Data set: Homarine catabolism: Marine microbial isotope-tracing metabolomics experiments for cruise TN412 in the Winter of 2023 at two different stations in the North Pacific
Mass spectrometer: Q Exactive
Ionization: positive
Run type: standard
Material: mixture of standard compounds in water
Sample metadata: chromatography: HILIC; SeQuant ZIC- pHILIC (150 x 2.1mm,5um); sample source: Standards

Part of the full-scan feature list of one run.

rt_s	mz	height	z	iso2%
835	105.111	2.3e6	-	-
835	178.993	4.2e5	-	-
837	92.037	4.2e5	-	-
837	61.040	3.6e5	-	-
838	88.076	2.5e5	-	-
842	62.061	3.5e6	-	-
846	312.041	3.9e5	1	-
847	104.071	7.8e5	-	-
850	88.076	2.8e5	-	-
856	141.000	3.7e5	1	-
857	291.130	4.2e6	1	2
857	104.071	8.4e5	-	-
857	313.112	7.3e5	1	-
857	335.094	2.7e5	1	-
862	128.954	5.2e6	-	-
862	87.092	1.6e6	-	-
862	118.087	1.4e6	1	-
862	62.982	1.0e6	-	-
862	234.918	7.7e5	-	-
862	111.092	6.1e5	-	-
862	184.073	4.9e5	-	-
862	168.946	4.6e5	-	-
862	75.056	4.4e5	-	-
862	101.071	4.2e5	-	-
862	97.077	4.1e5	-	-
862	98.072	3.2e5	-	-
862	117.103	2.8e5	-	-
862	103.087	2.6e5	-	-
862	99.056	2.5e5	-	-
862	117.066	2.4e5	-	-
862	114.067	2.2e5	-	-
863	92.037	4.2e5	-	-
864	104.071	7.4e5	-	-
864	61.040	3.1e5	-	-
870	97.992	4.3e5	-	-
870	61.040	3.2e5	-	-
871	102.092	2.7e5	-	-
871	123.041	4.7e5	-	-
874	104.071	7.6e5	-	-
899	61.040	3.5e5	-	-
906	164.921	2.3e5	-	-
910	142.939	3.2e5	-	-
917	168.990	3.8e5	-	-
918	190.972	2.8e5	-	-
920	61.040	3.2e5	-	-
923	141.001	4.0e5	-	-
938	218.988	3.0e5	1	-
950	119.040	2.3e5	-	-
955	128.954	4.2e5	-	-
958	119.040	2.8e5	-	-
964	102.092	2.5e5	-	-
978	102.092	2.8e5	-	-
989	88.076	3.0e5	-	-
991	98.072	2.6e5	-	-
992	119.040	3.5e5	-	-
994	61.040	4.4e5	-	-
995	98.072	2.7e5	-	-
1001	119.040	3.6e5	-	-
1008	119.040	4.0e5	1	-
1009	92.037	2.9e5	-	-
1013	70.066	2.5e5	-	-
1014	133.097	1.9e6	1	-
1014	116.071	9.6e5	1	-
1014	163.108	9.1e5	1	-
1014	115.087	2.5e5	1	-
1022	123.041	3.8e5	-	-
1027	92.037	2.9e5	-	-
1030	102.092	2.7e5	-	-
1031	61.040	4.5e5	-	-
1031	62.061	3.8e5	-	-
1031	98.072	2.6e5	-	-
1032	141.001	4.4e5	-	-
1032	95.050	2.2e5	-	-
1037	123.041	3.5e5	-	-
1037	92.037	3.1e5	-	-
1061	92.037	2.7e5	-	-
1080	62.061	3.1e5	-	-
1082	102.092	2.4e5	-	-
1096	92.037	3.0e5	1	-
1107	198.001	3.2e5	-	-
1126	147.113	5.8e5	1	-
1126	130.086	3.2e5	1	-
1128	61.040	3.5e5	-	-
1139	61.040	3.4e5	-	-
1145	274.959	2.6e5	-	-
1145	102.092	2.2e5	-	-
1146	257.933	2.9e6	-	-
1146	262.888	4.8e5	-	-
1167	92.037	2.2e5	1	-
1167	61.040	3.8e5	-	-
1168	62.061	2.8e5	-	-
1177	175.119	4.3e6	-	-
1181	176.122	2.5e5	1	-
1184	88.076	3.0e5	-	-
1188	102.092	2.3e5	-	-
1192	118.087	4.2e5	-	-
1202	98.072	2.8e5	-	-
1208	61.040	4.4e5	-	-
1235	95.050	2.3e5	-	-
1240	197.017	2.5e5	-	-
